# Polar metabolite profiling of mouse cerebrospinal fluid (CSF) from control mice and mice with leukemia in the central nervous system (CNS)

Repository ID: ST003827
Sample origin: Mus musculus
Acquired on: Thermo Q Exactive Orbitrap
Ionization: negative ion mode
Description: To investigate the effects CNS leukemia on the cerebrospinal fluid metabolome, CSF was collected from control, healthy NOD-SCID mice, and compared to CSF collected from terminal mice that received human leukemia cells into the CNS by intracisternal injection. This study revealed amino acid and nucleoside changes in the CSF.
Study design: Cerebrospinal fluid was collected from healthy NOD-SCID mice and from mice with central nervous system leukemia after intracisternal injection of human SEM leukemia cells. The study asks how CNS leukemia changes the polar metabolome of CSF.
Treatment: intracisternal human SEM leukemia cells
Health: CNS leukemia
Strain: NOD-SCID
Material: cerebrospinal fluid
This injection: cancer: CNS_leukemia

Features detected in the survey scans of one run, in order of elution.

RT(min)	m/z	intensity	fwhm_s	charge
2.00	423.035	6.6e5	5	-
2.00	282.018	5.4e5	7	-
2.00	515.992	5.3e5	13	-
2.00	640.905	5.0e5	9	-
2.00	123.015	4.7e5	14	-
2.02	376.974	1.5e6	11	1
2.02	355.966	6.2e5	10	-
2.03	356.960	1.7e6	11	-
2.03	591.945	1.6e6	11	-
2.03	212.012	1.3e6	8	-
2.03	778.971	8.5e5	10	1
2.03	226.009	7.6e5	5	-
2.03	244.029	6.8e5	6	-
2.03	576.953	6.1e5	8	-
2.03	443.172	5.7e5	8	1
2.03	194.046	4.7e5	6	-
2.04	354.963	3.7e6	11	-
2.04	591.043	5.8e5	5	1
2.05	575.950	1.9e6	10	-
2.05	250.064	1.2e6	12	-
2.05	167.038	1.2e6	14	-
2.05	233.076	8.3e5	13	1
2.05	449.049	4.8e5	14	-
2.05	592.947	4.7e5	10	-
2.05	214.010	4.5e5	6	-
2.08	425.004	9.8e5	5	-
2.08	344.027	5.6e5	8	-
2.08	279.045	4.6e5	6	-
2.10	682.016	2.8e6	6	1
2.11	138.020	4.9e6	37	-
2.11	185.987	3.7e6	8	-
2.11	242.176	2.5e6	5	-
2.11	208.044	2.3e6	8	1
2.11	185.028	2.0e6	8	-
2.11	517.023	1.8e6	4	1
2.11	80.965	1.5e6	56	-
2.11	162.039	1.4e6	8	-
2.11	137.978	8.5e5	8	-
2.11	389.128	7.1e5	6	-
2.11	154.981	6.6e5	10	-
2.11	255.045	5.8e5	5	-
2.11	272.062	5.3e5	6	-
2.11	139.994	4.8e5	8	-
2.11	518.993	4.8e5	13	-
2.11	211.025	4.4e5	10	-
2.13	197.996	2.4e6	8	-
2.13	209.055	2.1e6	13	-
2.13	517.990	1.8e6	16	-
2.13	275.136	1.3e6	6	-
2.13	246.039	8.7e5	6	-
2.13	199.994	7.5e5	8	-
2.13	519.986	7.1e5	13	-
2.13	393.982	6.2e5	8	1
2.13	289.932	5.3e5	8	-
2.13	224.057	4.1e5	11	-
2.13	154.006	4.1e5	6	-
2.15	697.216	1.1e6	6	1
2.15	481.998	9.8e5	5	1
2.15	312.055	5.4e5	6	-
2.15	435.033	4.9e5	7	1
2.16	299.041	3.2e6	14	-
2.16	304.113	3.2e6	5	1
2.16	237.125	1.1e6	8	1
2.16	171.103	8.2e5	11	-
2.16	561.971	7.3e5	10	-
2.16	285.126	7.2e5	5	-
2.16	180.030	7.1e5	10	-
2.16	277.581	5.5e5	6	-
2.16	496.068	5.4e5	5	-
2.16	513.995	5.2e5	5	-
2.16	300.182	5.2e5	4	-
2.16	337.096	4.5e5	10	-
2.16	195.030	4.5e5	8	-
2.16	315.143	4.4e5	5	-
2.16	321.986	4.1e5	9	-
2.16	258.120	4.0e5	5	-
2.18	646.988	3.0e6	5	1
2.18	394.118	3.0e6	8	1
2.18	334.051	4.3e5	26	-
2.18	661.058	4.6e6	6	1
2.18	115.077	3.9e6	16	1
2.18	209.009	1.1e6	13	-
2.18	577.028	7.5e5	8	1
2.18	421.018	5.3e5	8	-
2.18	300.045	4.7e5	14	-
2.24	197.009	1.8e6	14	-
2.24	135.062	1.3e6	10	-
2.24	252.080	5.4e5	18	-
2.26	208.025	1.4e6	14	-
2.26	393.023	1.1e6	3	1
2.26	477.117	5.3e5	22	-
2.26	135.016	4.6e5	11	-
2.29	155.019	6.1e5	14	-
2.29	154.026	5.4e5	13	-
2.32	391.082	5.8e5	12	-
2.32	229.023	4.8e5	30	-
2.32	207.012	4.2e5	21	-
2.34	497.093	1.6e6	25	1
2.34	135.062	1.5e6	14	-
2.34	136.994	8.3e5	14	-
2.34	121.077	6.8e5	27	-
2.34	336.978	5.3e5	27	-
2.34	757.139	4.6e5	19	-
2.37	129.056	3.8e6	24	-
2.37	134.049	5.2e5	6	-
2.40	157.983	1.9e6	14	-
2.40	199.976	1.9e6	14	-
2.40	135.051	1.6e6	16	-
2.40	126.996	1.1e6	13	-
2.40	140.035	8.6e5	27	-
2.40	135.050	8.6e5	14	-
2.40	201.973	5.8e5	14	-
2.40	285.026	5.7e5	14	1
2.40	135.098	5.6e5	19	-
2.40	197.013	4.3e5	11	-
2.40	156.989	4.2e5	13	-
2.42	238.064	9.8e5	16	1
2.42	491.106	8.0e5	21	-
2.42	178.984	7.7e5	11	-
2.42	145.077	6.8e5	35	-
2.42	125.988	6.2e5	13	-
2.42	108.046	5.8e5	37	-
2.42	196.025	4.8e5	22	-
2.42	108.065	4.5e5	29	-
2.42	235.025	4.2e5	21	-
2.42	239.020	4.1e5	14	-
2.42	197.049	4.0e5	19	-
2.45	136.054	1.9e6	30	-
2.45	193.025	1.6e6	13	-
2.45	236.049	1.1e6	13	-
2.45	370.051	8.6e5	14	-
2.45	257.031	6.8e5	14	-
2.45	112.986	6.4e5	13	-
2.45	117.046	5.6e5	29	-
2.45	477.036	4.5e5	15	-
2.45	94.030	4.5e5	30	-
2.45	95.025	4.5e5	27	-
2.48	369.047	4.3e6	20	-
2.48	167.046	1.9e6	29	1
2.48	137.036	1.8e6	58	-
2.48	135.062	1.6e6	10	-
2.48	135.051	1.5e6	6	-
2.48	393.050	1.5e6	22	-
2.48	253.047	1.3e6	28	-
2.48	122.025	1.2e6	62	-
2.48	259.034	1.2e6	30	-
2.48	119.062	1.1e6	14	-
2.48	163.051	1.1e6	50	-
2.48	150.043	7.6e5	30	-
2.48	123.010	6.2e5	13	-
2.48	199.007	5.8e5	14	-
2.48	395.047	5.3e5	11	-
2.48	197.003	4.8e5	81	-
2.50	106.017	8.6e5	27	-
2.50	105.046	8.4e5	29	-
2.50	172.991	7.1e5	11	-
2.50	148.060	6.9e5	11	-
2.50	112.040	6.7e5	34	-
2.50	153.031	4.3e5	99	-
2.53	133.041	2.2e6	22	-
2.53	139.051	7.5e5	22	-
2.53	152.036	6.4e5	45	-
2.53	172.052	4.6e5	24	-
2.56	150.039	1.0e6	29	-
2.56	178.985	8.2e5	16	-
2.58	317.052	2.0e6	19	-
2.58	151.040	1.7e6	13	-
2.58	135.062	1.4e6	13	-
2.58	135.051	1.3e6	8	-
2.58	171.012	1.3e6	14	-
2.58	85.030	8.7e5	43	-
2.58	137.061	5.2e5	32	-
2.58	76.970	4.8e5	107	-
2.58	135.099	4.6e5	10	-
2.61	91.022	2.4e6	13	-
2.61	122.003	2.0e6	85	1
2.61	483.023	6.7e5	21	-
2.61	135.064	6.4e5	10	-
2.61	148.988	6.0e5	13	-
2.63	515.982	1.7e6	30	1
2.64	129.019	3.4e6	24	-
2.64	172.025	6.2e5	14	-
2.66	329.052	6.9e5	24	-
2.66	221.022	4.8e5	58	-
2.66	545.975	4.6e5	16	-
2.66	380.057	4.2e5	22	-
2.69	362.994	1.7e6	14	-
2.69	131.071	1.7e6	26	-
2.69	225.041	1.5e6	12	-
2.69	123.010	7.5e5	16	-
2.69	173.018	4.2e5	56	-
2.72	220.019	4.2e6	78	-
2.72	353.052	2.2e6	17	-
2.72	275.013	1.2e6	16	1
2.72	381.982	1.1e6	13	-
2.72	279.015	7.1e5	14	1
2.72	124.003	6.0e5	69	-
2.72	242.067	4.2e5	14	-
2.74	646.988	1.5e6	26	1
2.74	179.989	8.9e5	77	-
2.74	226.036	8.9e5	23	-
2.74	139.007	7.9e5	18	-
2.74	477.008	7.9e5	21	1
2.74	355.031	6.4e5	20	-
2.74	278.013	4.5e5	24	-
2.74	393.023	4.3e5	11	-
2.77	123.056	2.5e6	27	-
2.77	179.056	8.6e5	51	-
2.80	179.992	1.1e6	77	-
2.82	129.019	3.5e6	32	-
2.82	197.009	2.0e6	18	-
2.82	154.999	2.0e6	10	-
2.82	123.010	7.0e5	5	-
2.82	127.051	5.3e5	18	-
2.82	185.046	4.9e5	18	-
2.82	144.030	4.3e5	56	-
2.85	161.990	4.6e6	78	-
2.85	171.999	1.7e6	10	-
2.85	151.998	1.0e6	77	-
2.85	136.040	7.2e5	81	-
2.85	126.012	5.8e5	14	-
2.85	171.005	4.4e5	16	-
2.87	549.951	7.6e5	23	-
2.88	100.040	1.9e6	5	-
2.88	115.040	1.8e6	14	-
2.88	122.995	1.4e6	83	-
2.88	178.985	1.3e6	59	-
2.88	295.010	1.2e6	17	-
2.88	261.937	1.1e6	13	1
2.88	120.009	9.0e5	86	-
2.88	165.056	6.0e5	14	-
2.88	240.052	5.6e5	30	-
2.88	222.973	4.8e5	5	-
2.88	151.993	4.6e5	75	-
2.88	186.041	4.3e5	26	-
2.90	209.003	3.0e6	6	-
2.90	149.994	7.8e5	46	-
2.90	413.943	6.1e5	19	-
2.93	364.062	1.8e6	33	1
2.93	224.986	5.4e5	23	-
2.93	84.009	4.2e5	101	-
2.96	150.990	4.8e6	78	-
2.96	179.046	2.7e6	35	-
2.96	136.994	2.0e6	88	1
2.96	310.003	1.8e6	12	1
2.96	151.005	1.4e6	81	-
2.96	468.954	1.3e6	29	1
2.96	98.025	9.9e5	21	-
2.96	165.997	8.9e5	83	-
2.96	179.056	8.0e5	14	-
2.96	335.042	5.8e5	16	-
2.96	148.023	5.5e5	59	-
2.96	223.980	5.1e5	62	-
2.98	483.036	6.3e5	24	1
2.98	123.056	4.8e6	13	-
2.98	125.036	3.3e6	10	-
2.98	116.035	1.0e6	16	-
2.98	193.062	9.8e5	34	-
2.98	101.061	7.3e5	24	-
2.98	265.036	6.6e5	24	-
2.98	225.004	4.9e5	7	-
2.98	72.009	4.7e5	13	-
3.01	99.009	4.3e6	13	1
3.01	141.019	2.4e6	29	-
3.01	143.035	9.6e5	21	-
3.01	149.000	6.3e5	18	-
3.03	241.083	2.7e6	14	1
3.04	407.002	4.4e6	19	1
3.04	117.056	3.3e6	8	-
3.04	224.978	3.1e6	61	-
3.04	195.004	2.6e6	88	-
3.04	241.036	1.9e6	16	-
3.04	209.009	1.8e6	13	1
3.04	465.073	1.1e6	15	-
3.04	229.036	9.4e5	13	-
3.04	180.996	6.7e5	75	-
3.04	346.981	6.5e5	22	-
3.04	88.988	6.5e5	110	-
3.04	239.020	5.5e5	30	-
3.04	213.041	5.1e5	24	-
3.04	743.960	5.0e5	21	-
3.04	327.036	4.9e5	27	-
3.04	349.480	4.5e5	10	-
3.04	219.078	4.5e5	48	-
3.04	222.971	4.3e5	24	-
3.04	212.057	4.2e5	40	-
3.06	453.026	4.6e5	10	1
3.06	742.956	1.4e6	21	-
3.06	166.051	1.1e6	19	-
3.06	211.025	6.9e5	18	-
3.09	315.036	1.2e6	16	-
3.09	348.978	1.1e6	24	-
3.09	370.973	7.7e5	18	-
3.09	287.041	6.1e5	35	-
3.09	106.023	4.4e5	83	-
3.09	124.060	4.4e5	22	-
3.09	261.062	4.1e5	16	-
3.12	139.051	1.3e6	21	-
3.12	194.046	1.2e6	19	-
3.12	366.971	1.2e6	16	-
3.12	563.020	1.1e6	14	-
3.12	313.057	4.7e5	21	-
3.12	408.997	4.5e5	18	-
3.14	397.948	1.5e6	21	-
3.14	442.933	5.8e5	16	-
3.14	209.057	3.1e6	32	-
3.14	123.902	2.2e6	33	-
3.14	122.033	8.3e5	21	-
3.14	165.019	7.5e5	19	-
3.14	307.068	7.3e5	22	-
3.14	125.900	5.3e5	10	-
3.14	270.062	5.3e5	21	-
3.14	250.018	4.3e5	27	-
3.14	95.980	4.1e5	104	-
3.17	415.007	1.4e6	19	-
3.17	255.051	5.7e5	23	-
3.17	210.060	4.4e5	13	-
3.20	128.035	3.3e6	45	-
3.20	198.990	2.9e6	24	-
3.20	339.029	2.0e6	21	-
3.20	199.983	1.7e6	24	-
3.20	110.025	1.0e6	29	-
3.20	120.067	1.0e6	69	-
3.20	535.078	7.6e5	11	1
3.20	225.796	7.3e5	18	-
3.20	251.068	6.7e5	14	-
3.20	149.000	5.6e5	18	-
3.20	399.058	5.6e5	19	-
3.20	371.017	5.0e5	19	-
3.22	534.995	6.3e5	13	-
3.22	80.965	1.3e6	76	-
3.22	195.041	1.2e6	29	-
3.22	223.798	1.2e6	16	-
3.22	221.801	8.7e5	21	-
3.22	286.920	5.1e5	10	-
3.22	289.057	4.7e5	14	-
3.22	295.886	4.5e5	14	-
3.22	205.832	4.4e5	19	-
3.24	533.992	3.0e6	14	-
3.25	198.041	2.4e6	19	1
3.25	253.047	2.4e6	24	-
3.25	214.833	9.5e5	21	-
3.25	182.046	9.1e5	38	-
3.25	212.835	8.7e5	16	-
3.25	449.012	8.0e5	29	-
3.25	179.056	6.4e5	8	-
3.25	118.059	6.3e5	29	-
3.25	203.835	4.6e5	19	-
3.25	477.036	4.4e5	22	-
3.28	154.015	1.8e6	22	-
3.28	131.035	5.8e5	13	-
3.30	259.046	1.9e6	20	-
3.30	492.877	6.7e5	32	1
3.30	170.046	4.9e5	16	-
3.30	250.036	4.5e5	14	-
3.30	100.986	4.3e5	91	-
3.33	89.024	5.2e6	8	-
3.33	171.030	1.3e6	21	-
3.33	154.051	7.8e5	40	-
3.33	125.024	7.7e5	38	-
3.33	105.936	4.8e5	24	-
3.33	491.885	4.7e5	35	-
3.36	117.019	4.6e6	6	-
3.36	392.987	3.8e6	32	-
3.36	113.036	3.6e6	16	-
3.36	223.025	2.9e6	18	-
3.36	490.882	2.6e6	35	-
3.36	461.908	1.6e6	27	-
3.36	225.041	1.1e6	22	-
3.36	413.030	9.9e5	11	-
3.36	396.999	7.2e5	26	-
3.36	196.062	6.1e5	18	-
3.36	202.036	4.8e5	16	-
3.38	199.025	1.4e6	21	-
3.38	133.995	8.1e5	75	-
3.38	245.067	6.8e5	14	-
3.38	378.989	6.6e5	13	-
3.38	167.035	6.6e5	19	-
3.38	169.014	5.7e5	29	-
3.41	257.030	2.3e6	30	-
3.41	179.056	8.0e5	13	-
3.41	428.041	6.7e5	11	-
3.41	181.062	6.1e5	73	-
3.41	369.047	4.7e5	14	-
3.41	305.069	4.4e5	8	-
3.41	224.028	4.3e5	10	-
3.44	161.009	5.0e6	14	-
3.44	71.014	1.9e6	17	-
3.44	215.056	8.0e5	17	-
3.44	470.051	4.0e5	13	-
3.46	126.968	4.9e6	13	-
3.46	99.009	3.8e6	14	-
3.46	136.033	9.2e5	21	-
3.46	155.035	7.0e5	48	-
3.46	125.900	5.5e5	14	-
3.46	142.051	4.5e5	45	-
3.49	194.011	4.9e6	89	-
3.49	393.990	7.2e5	24	-
3.49	225.052	7.1e5	11	-
3.49	584.909	6.9e5	11	1
